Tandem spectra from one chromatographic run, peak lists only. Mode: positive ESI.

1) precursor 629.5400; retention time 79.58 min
267.2980 [6]; 271.2779 [7]; 289.2627 [10]; 341.2881 [100]; 342.2740 [41]
343.3143 [21]; 345.2400 [25]; 555.6359 [5]; 611.4955 [5]; 612.4829 [7]

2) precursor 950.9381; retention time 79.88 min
393.2792 [19]; 603.6827 [47]; 605.6779 [100]; 649.7111 [54]; 651.6508 [57]
677.6353 [29]; 691.7169 [23]; 889.9196 [15]; 933.4148 [19]; 934.0167 [71]

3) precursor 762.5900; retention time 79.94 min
184.0147 [100]; 185.0060 [22]; 185.9981 [11]; 378.2653 [2]; 497.4008 [2]
577.6467 [15]; 621.6711 [6]; 719.6265 [3]; 729.7618 [3]

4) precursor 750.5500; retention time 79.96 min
359.3274 [5]; 361.3348 [13]; 364.2424 [100]; 365.3148 [5]; 387.2678 [43]
390.3091 [63]; 392.2687 [31]; 609.6355 [8]; 707.6296 [4]; 732.6271 [29]

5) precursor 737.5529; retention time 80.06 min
184.1042 [14]; 185.0853 [13]; 263.2397 [100]; 339.2759 [13]; 591.6288 [24]
613.6126 [21]; 663.4706 [39]; 719.7457 [41]; 720.4965 [13]; 737.5610 [60]

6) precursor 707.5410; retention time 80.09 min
184.0219 [100]; 185.0921 [29]; 561.5526 [5]; 581.4720 [13]; 583.5316 [11]
592.4150 [10]; 601.9091 [5]; 609.6209 [7]; 670.9219 [5]; 689.5854 [16]

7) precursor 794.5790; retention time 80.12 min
183.9960 [75]; 459.1857 [16]; 495.5139 [18]; 521.4666 [40]; 523.5001 [88]
535.5783 [19]; 549.6030 [44]; 653.5202 [100]; 735.5710 [53]; 777.4770 [26]

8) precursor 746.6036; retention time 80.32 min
184.0223 [100]; 184.8703 [3]; 605.5750 [88]; 623.6506 [2]; 703.5071 [13]
704.5508 [3]; 728.8000 [2]; 729.6067 [3]

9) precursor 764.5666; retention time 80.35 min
184.1059 [22]; 378.3546 [19]; 493.4255 [11]; 519.4896 [10]; 521.5911 [9]
579.5780 [21]; 623.6342 [100]; 640.7313 [11]; 705.5801 [9]; 746.7726 [13]

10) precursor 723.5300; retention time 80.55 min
359.3394 [9]; 364.3189 [27]; 365.3077 [13]; 597.4852 [11]; 599.5769 [100]
607.7842 [10]; 625.6436 [11]; 664.6270 [19]; 705.7483 [16]; 706.5951 [12]

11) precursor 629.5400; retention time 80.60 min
201.1434 [3]; 267.2432 [3]; 271.2981 [11]; 289.2419 [5]; 341.2945 [100]
342.3025 [39]; 343.3035 [24]; 345.2402 [22]; 611.5740 [3]; 612.5616 [4]

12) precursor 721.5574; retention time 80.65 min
184.0870 [100]; 185.0775 [8]; 580.5993 [9]; 595.4071 [81]; 597.4739 [16]
605.6384 [7]; 606.5666 [57]; 661.4205 [40]; 703.3780 [10]; 704.6093 [37]

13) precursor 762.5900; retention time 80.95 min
184.0187 [100]; 185.0538 [24]; 186.0480 [8]; 309.0672 [2]; 378.2539 [3]
475.3725 [2]; 476.3656 [2]; 577.5873 [19]; 621.6416 [4]; 744.6732 [4]

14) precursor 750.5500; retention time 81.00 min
361.2717 [17]; 364.2329 [100]; 365.2614 [10]; 366.2829 [8]; 387.2599 [44]
390.2689 [70]; 392.3485 [29]; 609.5827 [17]; 626.5019 [8]; 732.5832 [41]

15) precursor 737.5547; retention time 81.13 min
263.2744 [100]; 455.2176 [8]; 475.5070 [14]; 491.3925 [7]; 519.4245 [11]
522.3314 [6]; 663.5677 [24]; 664.3294 [7]; 719.6789 [32]; 720.7479 [10]

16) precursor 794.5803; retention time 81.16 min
184.0385 [50]; 495.5267 [16]; 521.4795 [14]; 523.5823 [63]; 549.5996 [30]
551.3702 [20]; 577.7189 [11]; 653.6601 [100]; 735.5712 [46]; 777.6823 [14]

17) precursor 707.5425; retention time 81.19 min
184.0021 [100]; 185.0537 [25]; 395.1799 [4]; 562.6881 [3]; 566.5554 [5]
580.4611 [3]; 581.4758 [12]; 592.2743 [3]; 647.5130 [3]; 689.4685 [19]

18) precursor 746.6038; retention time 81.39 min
184.0204 [95]; 184.8015 [4]; 386.3397 [3]; 463.3188 [2]; 577.9955 [2]
605.5882 [100]; 606.7783 [3]; 703.5168 [21]; 704.5236 [7]; 729.6736 [5]

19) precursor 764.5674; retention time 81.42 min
184.0662 [17]; 186.0424 [9]; 378.3535 [25]; 493.5122 [14]; 505.4194 [10]
521.5272 [25]; 579.6069 [18]; 623.5602 [100]; 663.4239 [13]; 746.6329 [39]

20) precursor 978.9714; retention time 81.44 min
382.8951 [33]; 567.7946 [55]; 633.6791 [42]; 649.6978 [43]; 677.6913 [100]
679.7550 [32]; 705.7745 [33]; 770.7964 [31]; 847.5713 [53]; 961.7476 [78]

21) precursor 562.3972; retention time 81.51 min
209.9170 [19]; 266.1886 [16]; 280.2768 [23]; 291.6858 [17]; 426.9256 [16]
474.9450 [23]; 490.3231 [39]; 544.6944 [100]; 545.4778 [76]; 553.1061 [17]

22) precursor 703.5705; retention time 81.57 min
184.0385 [100]; 340.3347 [4]; 364.2116 [10]; 365.2370 [11]; 685.6296 [19]
695.4099 [3]

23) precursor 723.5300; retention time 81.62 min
249.3132 [7]; 359.4016 [8]; 364.2861 [10]; 577.6504 [9]; 599.5208 [100]
663.7745 [7]; 664.6478 [12]; 680.6500 [7]; 705.6274 [9]; 706.5780 [20]

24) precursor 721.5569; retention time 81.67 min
184.0932 [100]; 185.0786 [12]; 592.5179 [13]; 595.4850 [75]; 596.4600 [19]
597.5568 [29]; 606.5046 [89]; 661.5569 [56]; 703.6468 [10]; 704.5765 [36]

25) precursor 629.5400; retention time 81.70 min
267.3015 [4]; 270.2445 [3]; 271.1978 [11]; 289.2456 [5]; 341.2986 [100]
342.2687 [40]; 343.3583 [21]; 345.2895 [23]; 555.6709 [4]; 611.5384 [3]

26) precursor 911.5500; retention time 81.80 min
282.9896 [23]; 627.5192 [6]; 629.5941 [21]; 649.7364 [5]; 650.6121 [9]
651.5463 [100]; 669.7048 [4]; 893.7454 [3]

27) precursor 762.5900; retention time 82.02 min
184.0313 [100]; 185.0710 [23]; 186.1317 [9]; 378.3169 [8]; 497.3342 [2]
577.6248 [16]; 621.5203 [7]; 719.6272 [3]; 745.7087 [3]

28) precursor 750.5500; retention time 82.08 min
361.3111 [16]; 364.2884 [100]; 365.1349 [8]; 366.3020 [9]; 387.2873 [54]
390.2799 [66]; 392.3151 [28]; 609.5828 [16]; 626.6119 [10]; 732.6268 [45]

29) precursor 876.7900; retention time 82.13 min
549.5919 [2]; 575.5385 [8]; 577.5601 [100]; 579.5980 [3]; 603.5892 [45]
605.5863 [8]; 859.8618 [14]

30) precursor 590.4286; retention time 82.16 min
265.9290 [3]; 447.2584 [3]; 454.1960 [3]; 477.3348 [3]; 529.4438 [5]
531.2238 [6]; 535.2465 [4]; 555.5477 [3]; 572.8079 [23]; 573.4364 [100]

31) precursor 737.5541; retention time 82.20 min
161.1325 [11]; 263.3060 [100]; 327.1912 [11]; 591.8557 [14]; 601.6010 [15]
663.5666 [29]; 677.7145 [15]; 679.3842 [11]; 704.7745 [13]; 720.5467 [12]

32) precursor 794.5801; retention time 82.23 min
184.0606 [75]; 457.2664 [26]; 495.5162 [40]; 521.4276 [33]; 523.4424 [100]
535.5715 [24]; 549.4592 [58]; 551.4739 [23]; 653.5378 [98]; 735.5167 [73]

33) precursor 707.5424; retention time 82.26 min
183.9772 [100]; 185.0164 [23]; 578.4556 [4]; 580.4113 [6]; 581.3660 [12]
592.4521 [8]; 606.5268 [6]; 672.1633 [4]; 689.5742 [7]; 690.8861 [7]

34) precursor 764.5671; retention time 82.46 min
184.0644 [41]; 378.4455 [19]; 387.2903 [10]; 493.5648 [11]; 519.5425 [7]
623.5762 [100]; 705.5880 [26]; 721.6058 [10]; 746.8992 [24]; 747.7396 [9]

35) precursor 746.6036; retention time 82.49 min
184.0037 [100]; 185.1035 [3]; 605.5327 [70]; 606.2952 [3]; 623.5374 [2]
703.5377 [18]; 704.4825 [4]; 728.1621 [3]; 729.3463 [3]

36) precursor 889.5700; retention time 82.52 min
283.0438 [51]; 505.2499 [41]; 589.7038 [24]; 590.5474 [23]; 606.4305 [14]
628.4127 [28]; 629.6469 [100]; 758.5941 [41]; 804.4181 [24]; 871.6628 [27]

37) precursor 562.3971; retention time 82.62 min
273.9403 [20]; 279.2820 [32]; 280.3487 [20]; 351.1442 [26]; 397.2640 [20]
526.3893 [24]; 534.9459 [29]; 544.5957 [100]; 545.4091 [81]; 553.9046 [54]

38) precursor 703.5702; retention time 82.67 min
184.0289 [100]; 184.9841 [2]; 339.3752 [3]; 364.2561 [11]; 365.2629 [11]
605.6692 [3]; 685.6750 [24]; 686.6548 [3]; 695.5111 [2]

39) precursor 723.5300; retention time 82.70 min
249.2269 [5]; 360.3864 [5]; 364.2214 [14]; 365.3718 [19]; 577.6817 [6]
597.4460 [5]; 599.5377 [100]; 664.5037 [12]; 705.7523 [14]; 706.5433 [13]

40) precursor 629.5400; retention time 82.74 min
145.0864 [3]; 189.2010 [3]; 201.0770 [5]; 267.2456 [4]; 271.2715 [7]
289.2622 [8]; 341.2841 [100]; 342.2768 [35]; 343.2854 [23]; 345.2740 [19]

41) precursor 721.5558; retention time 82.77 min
184.0151 [87]; 185.1968 [19]; 575.8217 [10]; 595.3541 [100]; 596.3701 [14]
597.6224 [20]; 606.4756 [84]; 623.7791 [10]; 661.5569 [36]; 704.1992 [64]

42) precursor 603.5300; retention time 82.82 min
247.2578 [7]; 263.1913 [10]; 265.1932 [56]; 319.3086 [9]; 321.2965 [16]
339.3090 [6]; 341.3399 [34]; 529.5623 [12]; 585.6953 [6]; 603.5348 [100]

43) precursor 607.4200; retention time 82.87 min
265.2156 [19]; 266.1875 [16]; 267.3078 [10]; 268.2177 [13]; 322.3192 [4]
355.7875 [3]; 495.2917 [10]; 551.3531 [100]; 589.6378 [12]; 598.7477 [14]

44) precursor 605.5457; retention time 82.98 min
135.1452 [2]; 247.2134 [6]; 265.2039 [33]; 266.2311 [5]; 267.2800 [14]
321.2719 [9]; 341.3144 [4]; 531.5726 [7]; 588.5486 [3]; 605.5501 [100]

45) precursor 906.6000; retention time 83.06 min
577.5652 [24]; 579.4727 [30]; 604.6481 [17]; 605.5640 [100]; 606.6541 [21]
607.7136 [41]; 633.6733 [24]; 646.5634 [8]; 821.5330 [20]; 889.8867 [19]

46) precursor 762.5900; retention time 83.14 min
184.0189 [100]; 185.0343 [26]; 186.0532 [10]; 378.2473 [3]; 491.4919 [2]
577.5577 [13]; 621.6909 [2]; 704.7593 [3]; 744.4448 [8]

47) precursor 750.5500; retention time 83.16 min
361.3679 [20]; 364.2402 [100]; 365.2682 [4]; 387.3068 [40]; 390.3242 [65]
392.3373 [29]; 609.6332 [12]; 626.5954 [5]; 707.5533 [7]; 732.5836 [31]

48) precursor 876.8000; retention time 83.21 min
575.5118 [7]; 576.5488 [2]; 577.5443 [100]; 579.6639 [2]; 603.5319 [44]
605.6355 [8]; 859.7688 [13]

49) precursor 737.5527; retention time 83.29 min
184.1988 [27]; 186.0990 [14]; 211.0419 [14]; 263.2818 [100]; 283.2683 [18]
359.3851 [17]; 520.3730 [14]; 613.5627 [30]; 663.5246 [19]; 719.7151 [17]

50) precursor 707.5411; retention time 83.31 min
184.0311 [100]; 185.0089 [18]; 561.6611 [9]; 580.2958 [7]; 581.4827 [8]
583.7521 [11]; 595.4808 [5]; 647.5789 [4]; 689.5896 [13]; 690.7072 [5]

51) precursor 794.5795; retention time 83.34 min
183.9813 [72]; 459.2573 [19]; 521.5278 [28]; 523.4444 [79]; 535.5532 [17]
537.5645 [25]; 549.4714 [43]; 653.5799 [100]; 735.4776 [49]; 777.5892 [18]

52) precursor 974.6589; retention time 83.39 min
293.3136 [61]; 387.2537 [87]; 451.9406 [57]; 613.8585 [64]; 627.6215 [82]
655.7722 [79]; 889.9536 [100]; 946.4227 [56]; 956.6950 [66]; 957.7365 [62]

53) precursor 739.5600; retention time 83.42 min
265.3005 [16]; 285.2835 [8]; 303.2909 [8]; 401.2625 [7]; 419.3376 [7]
475.3264 [9]; 603.5831 [24]; 604.5704 [10]; 721.6772 [6]; 739.5574 [100]

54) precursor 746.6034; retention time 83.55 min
184.0117 [100]; 184.8951 [2]; 605.5962 [86]; 703.4662 [17]; 728.3834 [4]
729.5424 [3]

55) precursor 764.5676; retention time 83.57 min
183.9725 [24]; 378.3540 [23]; 387.2130 [13]; 493.4295 [14]; 521.6865 [12]
606.1180 [11]; 623.5814 [100]; 624.5458 [12]; 746.6381 [29]; 747.9379 [14]

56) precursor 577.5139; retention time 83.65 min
137.1056 [3]; 163.1720 [3]; 239.2449 [21]; 247.2914 [8]; 265.2173 [37]
313.2696 [3]; 321.2281 [15]; 503.5650 [11]; 569.1049 [4]; 577.5223 [100]

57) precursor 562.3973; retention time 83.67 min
255.3080 [18]; 292.2480 [28]; 351.2026 [20]; 367.3607 [20]; 368.9095 [20]
380.1980 [16]; 502.5410 [48]; 534.6011 [27]; 544.6110 [100]; 545.4386 [62]

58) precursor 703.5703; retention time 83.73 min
184.0094 [100]; 339.2547 [3]; 364.2188 [12]; 365.3217 [13]; 685.5815 [22]
686.5362 [2]

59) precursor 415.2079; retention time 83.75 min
117.1162 [3]; 119.0377 [100]; 127.1167 [8]; 133.1013 [6]; 151.0959 [3]
217.1338 [3]; 247.0608 [4]; 277.1220 [11]; 295.1030 [24]; 397.2210 [7]

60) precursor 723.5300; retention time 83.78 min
327.7464 [5]; 364.2963 [18]; 365.3208 [21]; 577.6087 [14]; 599.5151 [100]
663.6030 [11]; 664.4130 [28]; 681.6548 [5]; 705.7047 [11]; 706.5088 [15]

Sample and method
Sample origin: Homo sapiens
Acquired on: LTQ Orbitrap Velos
Preparation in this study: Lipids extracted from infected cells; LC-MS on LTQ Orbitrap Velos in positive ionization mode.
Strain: 2B4
Method: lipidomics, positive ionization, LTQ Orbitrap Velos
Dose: MOI 5
Material: cells
Time: 0 h post-infection
Treatment: icSARS-CoV delta ORF6 mutant infection
Study: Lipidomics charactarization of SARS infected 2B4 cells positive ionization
